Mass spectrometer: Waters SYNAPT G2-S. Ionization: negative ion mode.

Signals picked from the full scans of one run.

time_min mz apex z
7.99 211.134 2.1e2 -
8.04 1177.796 2.7e2 -
8.04 144.923 2.7e2 -
8.04 401.127 2.6e2 -
8.04 398.233 2.4e2 -
8.04 357.171 2.0e2 -
8.04 409.147 1.9e2 -
8.04 614.400 1.8e2 -
8.04 513.317 1.6e2 -
8.09 394.175 3.5e2 -
8.09 238.072 2.7e2 -
8.09 492.992 2.1e2 -
8.09 239.092 1.8e2 -
8.09 195.029 1.7e2 -
8.09 210.077 1.6e2 -
8.14 102.957 3.2e2 -
8.14 705.553 3.1e2 -
8.14 1174.772 2.4e2 -
8.14 295.184 2.2e2 -
8.14 223.064 2.1e2 -
8.14 164.895 2.0e2 -
8.14 627.455 1.9e2 -
8.14 146.985 1.7e2 -
8.19 197.992 3.9e2 -
8.19 395.263 3.3e2 -
8.19 1031.584 3.2e2 1
8.19 185.082 2.7e2 -
8.19 471.337 2.6e2 -
8.19 171.984 2.5e2 -
8.19 474.289 2.5e2 -
8.19 579.244 2.4e2 -
8.19 738.490 2.4e2 -
8.19 165.019 2.2e2 -
8.19 114.936 2.2e2 -
8.19 323.222 2.0e2 -
8.19 565.322 1.9e2 -
8.19 455.144 1.8e2 -
8.19 308.153 1.6e2 -
8.19 385.166 1.5e2 -
8.27 153.973 3.3e2 -
8.27 323.154 3.0e2 -
8.27 279.126 3.0e2 -
8.27 410.161 2.7e2 -
8.27 156.895 2.4e2 -
8.27 253.081 2.3e2 -
8.27 159.894 2.3e2 -
8.27 409.194 1.8e2 -
8.32 290.142 2.7e2 -
8.32 181.051 2.7e2 -
8.32 269.140 2.6e2 -
8.32 367.217 2.6e2 -
8.32 213.114 2.6e2 -
8.32 182.082 2.3e2 -
8.32 222.042 2.1e2 -
8.32 627.414 2.1e2 -
8.32 365.151 1.8e2 -
8.37 588.479 4.1e2 -
8.37 397.370 3.8e2 -
8.37 337.186 3.5e2 -
8.37 222.087 2.5e2 -
8.37 146.938 2.4e2 -
8.37 196.063 2.2e2 -
8.37 413.236 2.2e2 -
8.37 251.166 2.0e2 -
8.37 143.988 1.8e2 -
8.42 201.994 3.4e2 -
8.42 473.309 2.8e2 -
8.42 223.985 2.4e2 -
8.42 641.379 2.3e2 -
8.42 235.064 2.1e2 -
8.42 455.252 1.8e2 -
8.42 267.122 1.8e2 -
8.47 237.111 3.5e2 -
8.47 627.460 2.3e2 -
8.47 187.134 2.0e2 -
8.52 267.149 3.9e2 -
8.52 387.115 3.8e2 -
8.52 68.995 2.8e2 -
8.52 227.165 2.7e2 -
8.52 380.163 2.5e2 -
8.52 249.033 2.4e2 -
8.52 157.012 2.3e2 -
8.52 118.966 2.1e2 -
8.52 499.366 2.1e2 -
8.52 160.976 1.6e2 -
8.57 223.134 3.2e2 -
8.57 342.204 3.0e2 -
8.57 354.152 2.8e2 -
8.57 337.183 2.8e2 -
8.57 469.288 2.5e2 -
8.57 463.307 2.4e2 -
8.57 726.390 2.1e2 -
8.57 527.315 1.7e2 -
8.63 85.004 3.3e2 -
8.63 160.893 2.9e2 -
8.63 187.042 2.7e2 -
8.63 772.494 2.6e2 -
8.63 193.090 2.4e2 -
8.63 283.155 2.3e2 -
8.63 128.928 2.2e2 -
8.63 229.145 2.0e2 -
8.63 239.093 1.8e2 -
8.68 338.209 2.8e2 -
8.68 295.156 2.8e2 -
8.68 378.918 1.8e2 -
8.68 194.990 1.8e2 -
8.75 187.940 4.7e2 -
8.75 249.978 2.6e2 -
8.75 1177.794 2.3e2 -
8.75 251.094 2.3e2 -
8.75 310.931 2.3e2 -
8.75 278.143 2.0e2 -
8.81 467.285 3.9e2 -
8.81 339.178 2.9e2 -
8.81 384.937 2.8e2 -
8.81 135.045 2.6e2 -
8.81 196.062 2.5e2 -
8.81 208.026 2.1e2 -
8.81 257.213 2.1e2 -
8.86 963.655 3.9e2 -
8.86 186.113 2.5e2 -
8.86 806.418 2.4e2 -
8.86 824.630 2.4e2 -
8.86 600.381 2.2e2 -
8.86 354.217 2.0e2 -
8.86 267.126 1.9e2 -
8.86 367.157 1.9e2 -
8.86 471.335 1.8e2 -
8.91 381.248 4.1e2 -
8.91 457.319 3.6e2 -
8.91 397.160 3.2e2 -
8.91 1175.807 2.9e2 -
8.91 369.176 2.9e2 -
8.91 1173.765 2.4e2 1
8.91 469.159 2.1e2 -
8.91 516.335 1.9e2 -
8.91 291.083 1.9e2 -
8.96 216.046 4.4e2 -
8.96 612.596 3.3e2 -
8.96 299.187 2.8e2 -
8.96 345.137 2.5e2 -
8.96 171.066 2.4e2 -
8.96 585.366 2.4e2 -
8.96 188.036 2.1e2 -
8.96 570.345 2.0e2 -
8.96 582.512 1.9e2 -
8.96 572.349 1.9e2 -
9.01 411.385 4.6e2 -
9.01 453.397 4.6e2 -
9.01 341.143 3.8e2 -
9.01 391.252 2.3e2 -
9.06 327.257 3.0e2 -
9.06 222.042 2.9e2 -
9.06 100.926 2.8e2 -
9.06 298.132 2.3e2 -
9.06 142.980 2.0e2 -
9.11 1064.659 3.4e2 1
9.11 327.264 2.7e2 -
9.11 395.253 2.7e2 -
9.11 1031.582 2.7e2 -
9.11 215.129 2.3e2 -
9.11 267.197 2.3e2 -
9.11 963.665 2.1e2 -
9.11 176.951 2.0e2 -
9.11 228.161 2.0e2 -
9.16 410.168 2.7e2 -
9.16 223.099 2.7e2 -
9.16 286.145 2.5e2 -
9.16 255.160 2.2e2 -
9.16 114.936 2.1e2 -
9.16 454.400 2.0e2 -
9.16 341.270 1.9e2 -
9.24 337.171 3.5e2 -
9.24 479.376 3.0e2 -
9.24 279.126 2.7e2 -
9.24 337.238 2.7e2 -
9.24 210.041 2.4e2 -
9.24 169.087 2.3e2 -
9.24 310.148 2.2e2 -
9.24 557.337 2.0e2 -
9.24 299.151 1.8e2 -
9.24 261.039 1.8e2 -
9.24 298.247 1.7e2 -
9.24 214.019 1.7e2 -
9.24 641.432 1.6e2 -
9.29 950.684 4.0e2 -
9.29 514.325 3.0e2 -
9.29 295.177 2.8e2 -
9.29 738.485 2.7e2 -
9.29 173.031 2.6e2 -
9.29 251.131 2.4e2 -
9.29 243.197 2.4e2 -
9.29 659.404 2.3e2 -
9.29 599.383 2.2e2 -
9.29 395.318 2.1e2 -
9.29 245.086 1.9e2 -
9.29 181.017 1.7e2 -
9.29 429.155 1.6e2 -
9.29 599.511 1.5e2 -
9.34 731.069 3.5e2 -
9.34 134.047 2.9e2 -
9.34 235.926 2.8e2 -
9.34 473.315 2.6e2 -
9.34 474.286 2.4e2 -
9.34 713.060 2.3e2 -
9.34 357.159 2.3e2 -
9.34 267.123 2.2e2 -
9.34 393.231 2.1e2 -
9.34 301.166 1.9e2 -
9.34 327.165 1.6e2 -
9.39 331.122 3.0e2 -
9.39 323.222 2.9e2 -
9.39 686.434 2.6e2 -
9.39 225.150 2.5e2 -
9.39 600.381 2.5e2 -
9.39 251.166 2.5e2 -
9.39 695.319 2.3e2 -
9.39 489.303 2.2e2 -
9.39 669.462 2.2e2 -
9.39 347.118 1.8e2 -
9.39 817.516 1.8e2 -
9.39 197.022 1.8e2 -
9.44 967.667 4.5e2 -
9.44 383.145 3.6e2 -
9.44 561.490 3.2e2 -
9.44 401.126 3.0e2 -
9.44 691.538 2.8e2 -
9.44 157.931 2.4e2 -
9.44 824.627 2.2e2 -
9.44 118.966 2.1e2 -
9.44 281.104 1.8e2 -
9.49 291.080 3.0e2 -
9.49 274.981 2.7e2 -
9.49 585.366 2.6e2 -
9.49 328.188 2.6e2 -
9.49 1017.661 2.4e2 -
9.49 379.177 2.3e2 -
9.49 187.041 2.1e2 -
9.49 455.252 1.9e2 -
9.49 187.134 1.8e2 -
9.49 465.170 1.6e2 -
9.54 963.655 3.5e2 -
9.54 806.421 2.8e2 -
9.54 196.988 2.6e2 -
9.54 240.028 2.3e2 -
9.54 306.919 2.1e2 -
9.59 217.111 3.4e2 -
9.59 287.223 3.1e2 -
9.59 666.062 2.8e2 -
9.59 212.981 2.5e2 -
9.59 283.154 2.4e2 -
9.64 473.286 5.0e2 -
9.64 189.933 3.6e2 -
9.64 270.211 3.1e2 -
9.64 165.021 3.1e2 -
9.64 231.932 2.6e2 -
9.64 286.145 2.4e2 -
9.64 383.319 2.2e2 -
9.64 379.215 1.9e2 -
9.72 143.988 2.6e2 -
9.72 209.094 2.4e2 -
9.72 130.992 2.1e2 -
9.72 199.026 2.0e2 -
9.72 951.679 1.8e2 -
9.72 295.190 1.8e2 -
9.72 731.445 1.8e2 -
9.72 736.575 1.8e2 -
9.72 629.422 1.7e2 -
9.72 777.530 1.6e2 -
9.77 178.949 4.5e2 -
9.77 1064.655 4.0e2 -
9.77 275.168 2.8e2 -
9.77 510.313 2.6e2 -
9.77 337.182 2.4e2 -
9.77 196.902 2.0e2 -
9.77 93.046 2.0e2 -
9.77 655.427 1.7e2 -
9.82 572.502 3.9e2 -
9.82 342.201 3.2e2 -
9.82 299.186 2.4e2 -
9.82 411.349 2.4e2 -
9.82 218.982 2.3e2 -
9.87 953.127 3.5e2 -
9.87 411.385 3.0e2 -
9.87 208.987 2.9e2 -
9.87 251.096 2.9e2 -
9.87 612.316 2.4e2 -
9.87 208.025 2.3e2 -
9.87 241.109 2.0e2 -
9.92 323.124 3.2e2 -
9.92 1065.658 2.6e2 -
9.92 238.932 2.5e2 -
9.92 758.618 2.4e2 -
9.92 154.015 2.4e2 -
9.92 429.154 2.1e2 -
9.92 294.136 2.0e2 -
9.92 612.401 2.0e2 -
9.92 251.130 1.9e2 -
9.92 271.155 1.6e2 -
9.97 381.246 4.6e2 -
9.97 144.982 3.3e2 -
9.97 166.955 3.1e2 -
9.97 186.114 3.1e2 -
9.97 245.984 3.1e2 -
9.97 215.165 2.7e2 -
9.97 298.131 2.4e2 -
10.02 487.306 4.6e2 -
10.02 327.127 4.4e2 -
10.02 432.198 2.5e2 -
10.02 455.145 2.2e2 -
10.02 196.062 2.1e2 -
10.02 167.036 1.8e2 -
10.07 730.442 3.7e2 -
10.07 573.498 3.3e2 -
10.07 169.087 2.8e2 -
10.07 333.209 2.8e2 -
10.07 337.170 2.7e2 -
10.07 588.479 2.2e2 -
10.07 401.126 2.1e2 -
10.07 295.134 2.1e2 -
10.07 301.165 2.0e2 -
10.07 187.041 1.8e2 -
10.12 467.412 5.0e2 -
10.12 394.175 2.8e2 -
10.12 129.976 2.4e2 -
10.12 238.072 2.1e2 -
10.12 202.030 2.0e2 -
10.12 291.083 1.9e2 -
10.12 465.174 1.8e2 -
10.12 197.026 1.7e2 -
10.20 313.106 3.1e2 -
10.20 287.223 2.7e2 -
10.20 270.207 2.7e2 -
10.20 327.261 2.4e2 -
10.20 177.092 1.9e2 -
10.20 339.255 1.6e2 -
10.25 144.923 3.9e2 -
10.25 544.316 2.9e2 -
10.25 1017.664 2.6e2 -
10.25 481.300 2.5e2 -
10.25 378.156 2.5e2 -
10.25 281.141 2.4e2 -
10.30 725.514 2.7e2 -
10.30 220.147 2.7e2 -
10.30 485.280 2.6e2 -
10.30 365.154 2.6e2 -
10.30 274.984 2.4e2 -
10.30 473.302 2.4e2 -
10.30 243.180 2.2e2 -
10.30 182.011 2.2e2 -
10.30 379.182 2.1e2 -
10.30 614.398 2.1e2 -
10.30 627.133 2.0e2 -
10.30 228.160 1.8e2 -
10.30 402.165 1.5e2 -
10.35 323.164 2.7e2 -
10.35 277.181 2.6e2 -
10.35 441.204 2.4e2 -
10.35 240.028 2.3e2 -
10.35 291.078 2.3e2 -
10.35 349.243 2.2e2 -
10.35 287.187 2.0e2 -
10.35 257.213 2.0e2 -
10.35 193.052 2.0e2 -
10.35 269.249 2.0e2 -
10.40 267.159 4.0e2 -
10.40 327.130 3.3e2 -
10.40 350.126 3.0e2 -
10.40 309.208 2.9e2 -
10.40 641.378 2.8e2 -
10.40 185.082 2.8e2 -
10.40 410.163 2.8e2 -
10.40 223.065 2.6e2 -
10.40 267.196 2.2e2 -
10.45 724.512 4.6e2 -
10.45 223.028 3.1e2 -
10.45 369.173 3.1e2 -
10.45 505.358 3.0e2 -
10.45 274.980 3.0e2 -
10.45 735.545 2.8e2 -
10.45 313.203 2.7e2 -
10.45 738.485 2.4e2 -
10.45 354.218 2.4e2 -
10.45 397.168 2.2e2 -
10.45 241.109 2.1e2 -
10.45 251.166 2.0e2 -
10.45 467.295 2.0e2 -
10.50 1064.667 3.5e2 -
10.50 379.218 3.3e2 -
10.56 621.016 2.0e2 -
10.56 395.174 2.0e2 -
10.56 183.103 2.0e2 -
10.56 697.486 1.6e2 -
10.61 962.657 4.4e2 -
10.61 258.052 2.7e2 -
10.68 275.090 3.6e2 -
10.68 529.428 3.3e2 -
10.68 297.172 2.2e2 -
10.68 295.156 2.1e2 -
10.68 128.928 2.0e2 -
